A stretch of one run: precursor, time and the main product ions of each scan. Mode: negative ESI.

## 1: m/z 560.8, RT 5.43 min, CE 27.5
279.2:100 280.2:25 281.4:6 283.2:4 297.2:46 298.4:17 299.2:3 427.3:67 428.3:20 429.4:10

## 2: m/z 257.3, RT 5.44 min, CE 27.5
238.2:100 239.1:10 257.2:53

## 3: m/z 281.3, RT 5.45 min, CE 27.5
83.0:2 96.9:6 136.8:2 155.1:4 183.1:2 245.3:4 263.3:100 264.3:6 281.2:95

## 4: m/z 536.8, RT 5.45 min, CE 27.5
297.4:100 298.5:22 336.8:17 435.5:20 449.6:20 473.9:18 493.0:17 505.1:33 506.5:29 521.4:22

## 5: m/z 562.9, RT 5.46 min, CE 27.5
325.4:100 428.1:36 429.5:41 431.6:28 519.5:47 520.4:38 533.7:47 544.4:28 545.6:52 548.3:38

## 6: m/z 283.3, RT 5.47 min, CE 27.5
83.2:2 95.0:2 97.1:2 112.2:1 125.0:1 156.4:3 226.4:4 264.2:100 265.4:4 283.3:13

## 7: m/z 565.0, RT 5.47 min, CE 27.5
281.3:100 282.2:15

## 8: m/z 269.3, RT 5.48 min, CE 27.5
197.0:2 237.1:1 242.2:1 251.2:37 252.3:2 269.3:100

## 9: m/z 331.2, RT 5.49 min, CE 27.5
233.3:18 234.1:2 287.3:100 288.4:14 295.4:2 313.2:100 314.3:23 331.4:3

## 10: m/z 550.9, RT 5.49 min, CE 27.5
269.3:72 281.3:100 417.5:40 419.3:43 478.3:74 479.5:34 520.5:46 522.0:37 532.1:34 533.6:32

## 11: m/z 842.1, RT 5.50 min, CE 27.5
285.3:2 480.5:1 695.5:28 721.4:38 722.3:10 764.4:3 765.4:6 766.5:4 767.5:2 780.4:100

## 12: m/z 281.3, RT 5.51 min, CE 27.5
82.9:1 94.9:1 262.0:4 263.2:100 264.2:19 281.2:45

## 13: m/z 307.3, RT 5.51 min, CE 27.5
95.1:3 127.1:2 193.3:2 261.3:1 271.4:4 287.4:5 288.1:2 289.2:100 290.3:34

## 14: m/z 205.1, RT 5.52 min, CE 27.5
189.1:4 190.2:1 205.1:100

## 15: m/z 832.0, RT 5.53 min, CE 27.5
253.2:16 389.2:25 551.3:42 552.4:12 569.3:10 577.3:14 699.5:100 700.6:44 741.7:83 742.8:42

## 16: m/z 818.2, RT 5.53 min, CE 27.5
671.5:35 697.5:92 698.4:22 741.4:12 742.5:2 756.5:100 766.4:7 767.4:4

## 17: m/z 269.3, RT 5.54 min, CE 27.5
145.8:1 192.9:1 195.2:1 225.4:3 233.3:3 239.2:2 251.3:25 252.2:3 255.1:1 269.3:100

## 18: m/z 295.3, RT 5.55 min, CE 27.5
169.0:6 210.9:8 221.4:4 236.8:6 239.2:4 260.3:4 277.3:100 278.2:15 280.2:4 295.3:59

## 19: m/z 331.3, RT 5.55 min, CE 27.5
313.4:100 314.4:21 331.3:4

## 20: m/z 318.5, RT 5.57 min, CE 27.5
125.1:2 255.5:2 273.2:13 286.5:2 290.4:1 297.6:18 298.5:100 299.4:20 303.5:3 318.6:6

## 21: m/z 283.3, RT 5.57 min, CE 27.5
127.2:2 174.2:3 175.4:2 227.1:4 253.5:5 255.4:2 264.3:10 265.2:76 266.2:14 283.3:100

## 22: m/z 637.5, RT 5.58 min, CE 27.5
295.3:28 318.6:28 319.7:7 353.3:9 476.5:7 505.6:62 506.5:100 539.4:8 581.0:20 637.6:12

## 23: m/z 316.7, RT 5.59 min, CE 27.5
187.1:6 256.5:13 285.4:4 289.2:3 296.2:4 297.6:100 298.7:14

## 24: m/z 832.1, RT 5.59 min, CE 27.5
389.2:6 551.3:5 577.3:5 671.4:5 697.5:13 699.6:100 700.6:46 741.6:88 742.7:39 756.5:16

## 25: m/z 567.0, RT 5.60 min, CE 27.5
311.3:46 312.4:20 336.3:17 337.4:43 339.2:19 364.4:25 519.8:47 534.6:56 535.7:100 549.5:20

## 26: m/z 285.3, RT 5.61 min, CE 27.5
108.9:5 201.2:5 265.4:4 266.3:100 267.2:3 267.9:3 285.1:10

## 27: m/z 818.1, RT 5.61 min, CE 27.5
671.5:34 697.5:84 698.5:16 727.8:1 741.5:13 742.5:5 743.5:1 756.6:100 766.6:1

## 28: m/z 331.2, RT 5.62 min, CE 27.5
313.3:100 314.3:15 331.3:3

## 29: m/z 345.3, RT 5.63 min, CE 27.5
313.3:100 314.3:14 327.3:1 331.3:4

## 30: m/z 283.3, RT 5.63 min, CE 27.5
161.1:1 208.9:1 224.1:1 251.0:3 253.5:1 263.4:1 265.3:52 266.3:7 283.3:100

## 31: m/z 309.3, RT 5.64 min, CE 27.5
182.4:8 191.1:9 209.1:6 266.1:8 281.0:42 289.2:5 290.3:13 291.3:100 292.3:6 309.5:47

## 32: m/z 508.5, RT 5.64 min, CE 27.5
207.1:19 282.3:42 283.3:56 308.3:100 309.4:16 324.4:23 460.5:16 476.5:35 478.5:92 479.5:28

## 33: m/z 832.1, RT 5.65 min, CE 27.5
671.4:2 697.5:8 698.4:2 699.6:100 700.6:83 741.6:79 742.7:90 756.4:10 770.5:9 817.0:2

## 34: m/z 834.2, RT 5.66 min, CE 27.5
671.4:25 697.4:69 698.4:19 700.6:17 701.6:7 741.5:7 742.6:18 756.4:100 757.4:23 770.4:12

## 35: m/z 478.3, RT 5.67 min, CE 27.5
281.3:100

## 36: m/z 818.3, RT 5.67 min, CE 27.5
671.5:37 697.5:100 698.4:16 740.8:1 741.5:11 742.6:3 756.5:100

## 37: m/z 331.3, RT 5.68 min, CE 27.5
313.3:100 314.3:22 331.3:4

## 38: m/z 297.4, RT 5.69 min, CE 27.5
170.9:3 183.0:8 253.0:3 264.9:5 269.1:5 279.2:100 280.2:11 281.2:9 294.3:6 297.4:28

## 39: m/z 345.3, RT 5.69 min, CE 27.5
313.3:100 314.3:16 331.3:3

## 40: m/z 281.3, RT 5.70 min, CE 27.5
83.1:5 168.0:6 221.0:5 253.4:6 261.3:8 262.3:33 263.3:100 264.2:7 265.5:9 281.3:91

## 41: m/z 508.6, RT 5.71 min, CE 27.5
207.1:22 282.2:44 283.2:58 308.3:100 309.3:20 324.3:23 476.5:37 477.7:17 478.6:93 479.5:37

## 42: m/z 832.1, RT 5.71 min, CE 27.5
553.3:7 671.5:3 697.4:9 699.6:100 700.6:61 741.7:96 742.7:55 756.5:11 770.4:6 815.8:4

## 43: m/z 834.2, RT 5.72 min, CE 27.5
671.4:27 697.5:84 698.5:28 700.7:25 741.5:10 742.7:21 756.0:13 756.6:100 757.5:29 770.5:10

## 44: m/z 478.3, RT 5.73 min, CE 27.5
196.0:1 281.2:100 282.2:3

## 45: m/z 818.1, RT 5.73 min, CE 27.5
671.5:34 697.5:93 698.5:18 741.4:12 742.5:4 743.5:2 756.6:100

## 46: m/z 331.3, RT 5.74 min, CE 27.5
313.3:100 314.3:25 331.3:4

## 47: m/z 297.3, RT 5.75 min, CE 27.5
147.0:15 163.1:12 183.0:12 213.1:14 253.4:10 278.5:20 279.2:100 280.6:45 282.1:33 297.5:68

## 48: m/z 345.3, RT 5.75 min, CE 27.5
313.3:100 314.3:20 327.2:1 331.2:4 332.4:1

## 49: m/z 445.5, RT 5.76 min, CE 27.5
191.0:10 192.1:1 295.3:5 313.3:100 314.2:23 331.4:3 415.3:35 416.4:10 427.4:13 428.5:4

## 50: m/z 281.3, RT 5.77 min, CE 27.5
83.0:8 191.0:8 207.3:10 237.2:22 248.0:7 249.1:11 262.3:56 263.2:89 264.2:13 281.2:100

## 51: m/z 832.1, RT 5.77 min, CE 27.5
391.3:3 553.4:3 697.5:9 699.7:100 700.7:52 741.6:85 742.7:52 756.4:12 770.6:8 815.9:3

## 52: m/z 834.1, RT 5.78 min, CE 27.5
671.4:31 697.5:78 698.5:24 700.7:11 741.4:12 742.6:14 743.7:7 755.9:13 756.5:100 757.6:24

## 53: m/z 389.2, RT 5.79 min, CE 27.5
147.1:2 243.3:1 271.3:3 297.2:100 315.1:81

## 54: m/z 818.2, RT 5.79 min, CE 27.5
671.5:37 697.6:97 698.5:16 741.5:14 742.5:4 743.5:1 756.5:100

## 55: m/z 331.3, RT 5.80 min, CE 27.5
313.4:100 314.4:16 331.3:3

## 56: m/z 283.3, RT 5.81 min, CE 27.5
83.0:16 135.0:16 159.1:10 174.1:65 187.1:21 189.1:14 199.1:30 263.2:9 265.2:100 266.2:19

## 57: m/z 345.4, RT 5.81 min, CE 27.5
313.3:100 314.3:15 331.2:3

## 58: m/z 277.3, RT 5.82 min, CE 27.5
179.2:6 205.2:1 219.3:1 233.2:100 234.2:1 257.3:3 259.2:29 260.3:4 261.2:2 275.2:4

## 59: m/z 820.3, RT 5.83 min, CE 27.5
671.5:43 672.6:23 697.5:95 698.5:81 699.5:14 741.5:11 742.5:7 743.5:2 756.5:100 757.6:65

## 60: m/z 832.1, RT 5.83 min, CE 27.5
255.3:3 391.3:5 553.3:9 571.3:3 699.7:83 700.7:100 741.6:71 742.6:94 770.4:3 816.7:2

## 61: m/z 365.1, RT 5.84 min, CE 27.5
273.2:100 291.2:42

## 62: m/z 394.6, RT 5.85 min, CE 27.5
300.7:14 319.2:33 338.2:100 349.3:23 351.4:16 352.4:16 367.5:15 376.3:17 377.4:35 394.3:26

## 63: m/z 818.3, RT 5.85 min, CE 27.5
671.5:41 697.4:100 698.5:19 741.4:13 742.5:2 756.5:93

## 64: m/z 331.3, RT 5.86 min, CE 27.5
313.3:100 314.3:21 331.3:4

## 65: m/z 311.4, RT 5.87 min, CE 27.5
170.0:2 182.9:2 184.1:4 197.9:3 211.2:4 248.1:3 267.0:4 293.5:100 294.4:29 311.3:24

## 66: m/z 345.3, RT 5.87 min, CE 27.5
313.3:100 314.3:16 331.3:4

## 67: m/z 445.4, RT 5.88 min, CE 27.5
191.0:9 192.1:1 295.3:4 313.3:100 314.3:21 331.2:3 415.4:32 416.3:11 427.4:13 428.4:4

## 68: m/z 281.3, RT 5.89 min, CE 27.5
236.3:8 237.1:7 249.2:6 250.3:5 261.6:6 262.2:20 263.2:65 264.3:19 267.0:5 281.3:100

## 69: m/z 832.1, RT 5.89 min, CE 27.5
391.2:1 553.5:1 699.6:100 700.6:56 741.6:85 742.6:52 756.4:2 770.5:2 815.6:2 817.0:1

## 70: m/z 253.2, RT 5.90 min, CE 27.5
83.1:2 97.0:1 126.9:1 209.2:1 217.2:1 235.3:19 236.2:3 253.2:100

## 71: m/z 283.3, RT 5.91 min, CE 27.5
174.1:5 187.5:2 199.1:7 227.1:3 251.4:2 255.2:3 264.2:11 265.3:54 266.2:9 283.2:100

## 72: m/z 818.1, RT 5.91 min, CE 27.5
671.4:35 697.5:88 698.5:19 741.5:12 742.5:2 756.5:100

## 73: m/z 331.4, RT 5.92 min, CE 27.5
313.3:100 314.3:16 331.2:3

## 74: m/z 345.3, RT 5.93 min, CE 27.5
313.3:100 314.3:21 327.3:1 331.3:5 332.4:1

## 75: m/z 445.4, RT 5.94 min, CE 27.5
191.0:10 192.0:1 295.2:4 313.3:100 314.3:22 331.3:3 415.3:32 416.3:10 427.3:13 428.5:4

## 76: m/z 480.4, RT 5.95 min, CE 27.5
409.2:100 410.3:1 421.4:2 422.7:1 424.2:66 425.4:9 437.3:3

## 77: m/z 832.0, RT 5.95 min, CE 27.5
699.6:100 700.6:46 741.6:87 742.6:41 815.6:1 816.7:1

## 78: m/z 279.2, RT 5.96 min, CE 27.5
83.1:2 178.3:1 205.3:1 234.2:6 242.9:1 247.2:3 259.2:7 261.2:100 262.1:26 279.3:8

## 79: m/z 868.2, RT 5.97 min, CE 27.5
565.4:2 721.4:31 744.8:3 747.5:37 748.4:8 791.5:5 792.4:4 793.5:2 806.5:100 816.4:2

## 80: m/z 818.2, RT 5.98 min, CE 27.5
671.4:34 697.5:93 698.5:16 741.5:12 742.6:2 756.5:100

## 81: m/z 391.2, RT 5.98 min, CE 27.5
147.0:1 245.2:1 273.3:3 299.2:100 317.2:41

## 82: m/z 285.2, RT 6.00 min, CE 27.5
123.0:5 159.0:8 161.1:6 174.1:68 175.1:7 189.2:12 201.1:14 265.2:11 267.2:100 268.2:19

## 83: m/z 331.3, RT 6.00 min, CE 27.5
313.4:100 314.3:22 331.3:5

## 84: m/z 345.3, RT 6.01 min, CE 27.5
313.3:100 314.3:14 331.3:3

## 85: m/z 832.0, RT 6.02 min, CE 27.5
552.2:1 699.6:100 700.7:48 741.7:85 742.7:43 815.8:1

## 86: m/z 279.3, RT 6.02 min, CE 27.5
83.2:1 97.0:1 243.1:3 259.3:4 261.3:100 262.3:26 279.2:3

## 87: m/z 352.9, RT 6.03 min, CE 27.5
309.3:27 310.3:22 320.4:14 324.5:23 334.0:14 335.3:41 336.3:100 337.2:100 338.3:27 347.3:20

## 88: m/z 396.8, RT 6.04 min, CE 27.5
335.5:8 351.4:15 352.8:15 355.2:8 364.2:9 366.4:9 369.1:100 377.5:31 378.6:10 379.3:13

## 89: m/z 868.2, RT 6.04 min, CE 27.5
285.2:1 506.4:1 721.5:31 747.5:42 748.5:9 790.8:2 791.5:6 792.5:2 806.4:100 808.6:1

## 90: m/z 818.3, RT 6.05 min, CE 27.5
671.4:33 687.7:1 697.5:100 698.5:17 727.8:1 728.5:1 741.4:12 742.5:3 756.5:89

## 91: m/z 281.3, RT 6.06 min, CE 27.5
183.9:3 237.1:15 243.9:3 249.2:4 250.7:3 260.1:5 262.2:100 263.2:46 264.4:5 281.3:32

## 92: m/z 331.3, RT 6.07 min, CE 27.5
313.3:100 314.3:15 331.3:3

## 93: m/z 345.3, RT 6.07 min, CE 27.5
313.4:100 314.3:15 331.3:4

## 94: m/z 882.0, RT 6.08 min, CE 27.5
576.4:8 579.6:8 733.3:39 734.5:18 759.5:14 817.8:15 818.5:100 819.4:13 820.6:12 824.7:12

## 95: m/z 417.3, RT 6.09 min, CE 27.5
325.2:43 343.2:100

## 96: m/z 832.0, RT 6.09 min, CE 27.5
551.2:1 552.4:2 554.3:2 699.6:100 700.7:44 741.6:81 742.6:41 816.8:1

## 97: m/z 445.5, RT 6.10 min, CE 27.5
191.0:10 192.1:1 295.2:4 313.2:100 314.3:22 331.3:3 415.4:30 416.4:12 427.4:13 428.3:4

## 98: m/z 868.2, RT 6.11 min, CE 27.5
721.4:28 747.5:41 748.5:8 791.4:6 806.5:100

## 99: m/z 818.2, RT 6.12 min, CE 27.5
671.5:28 687.5:11 696.9:29 697.5:100 698.3:15 727.6:21 728.9:21 741.4:22 742.5:25 756.5:92

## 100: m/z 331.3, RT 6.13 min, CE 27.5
313.3:100 314.3:17 331.3:3

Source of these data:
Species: Rattus norvegicus
MS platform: Thermo Q Exactive Orbitrap
Material: brain tissue
Method: negative mode, reversed phase C18-PFP
Run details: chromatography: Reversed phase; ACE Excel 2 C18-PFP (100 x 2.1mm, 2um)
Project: Cocaine administration and withdrawal
Accession: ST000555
